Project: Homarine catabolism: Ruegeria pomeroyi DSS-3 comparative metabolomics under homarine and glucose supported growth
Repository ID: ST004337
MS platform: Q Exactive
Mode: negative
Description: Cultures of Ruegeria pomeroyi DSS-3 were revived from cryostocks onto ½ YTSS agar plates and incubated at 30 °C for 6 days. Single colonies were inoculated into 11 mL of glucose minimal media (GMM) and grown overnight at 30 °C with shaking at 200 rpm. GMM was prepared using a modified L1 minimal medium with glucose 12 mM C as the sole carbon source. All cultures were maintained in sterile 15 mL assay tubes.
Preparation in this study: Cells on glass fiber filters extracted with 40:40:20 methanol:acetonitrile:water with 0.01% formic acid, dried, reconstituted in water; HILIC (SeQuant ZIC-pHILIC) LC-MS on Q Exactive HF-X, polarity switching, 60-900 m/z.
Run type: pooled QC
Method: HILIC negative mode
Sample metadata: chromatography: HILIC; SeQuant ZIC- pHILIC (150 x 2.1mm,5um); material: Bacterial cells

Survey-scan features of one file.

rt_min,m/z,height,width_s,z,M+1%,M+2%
24.82,251.0784,8.0e4,20,-,-,-
24.82,194.0676,7.6e4,15,-,-,-
24.82,229.0727,6.5e4,12,-,-,-
24.84,61.0007,3.0e5,27,-,-,-
24.84,92.0323,2.2e5,68,-,-,-
24.84,200.0670,9.4e4,23,-,-,-
24.84,234.0993,8.1e4,17,-,-,-
24.84,227.0573,6.9e4,18,-,-,-
24.84,115.0219,6.3e4,6,-,-,-
24.84,150.0493,6.3e4,5,-,-,-
24.84,123.7818,5.6e4,15,-,-,-
24.86,106.0155,1.4e5,6,-,-,-
24.86,173.0560,9.4e4,45,-,-,-
24.86,164.0651,8.9e4,18,-,-,-
24.86,142.0499,7.8e4,25,-,-,-
24.86,64.0054,7.5e4,32,-,-,-
24.86,216.0522,6.1e4,14,-,-,-
24.87,116.0341,4.0e5,59,-,-,-
24.87,121.0283,1.2e5,5,-,-,-
24.87,80.0241,1.0e5,25,-,-,-
24.87,73.0395,8.5e4,12,-,-,-
24.87,256.8904,8.0e4,8,-,-,-
24.87,328.9253,5.2e4,7,-,-,-
24.89,207.0518,1.8e5,58,-,-,-
24.89,146.0454,7.5e4,10,-,-,-
24.89,231.0885,7.0e4,12,-,-,-
24.89,145.0134,6.8e4,8,-,-,-
24.89,143.0703,5.1e4,7,-,-,-
24.90,124.0267,9.5e4,14,-,-,-
24.90,151.0333,9.0e4,14,-,-,-
24.90,166.0535,9.0e4,16,-,-,-
24.90,283.0685,8.7e4,5,-,-,-
24.90,175.0253,7.3e4,15,-,-,-
24.92,131.0452,1.1e5,15,-,-,-
24.92,262.9074,9.5e4,4,-,-,-
24.92,84.0442,8.3e4,18,-,-,-
24.92,125.0539,7.2e4,26,-,-,-
24.92,267.0736,6.1e4,31,-,-,-
24.93,162.9592,1.0e5,52,-,-,-
24.95,73.0283,2.5e5,94,-,-,-
24.95,140.0343,1.6e5,65,-,-,-
24.95,110.0367,8.6e4,8,-,-,-
24.96,123.8260,7.7e4,15,-,-,-
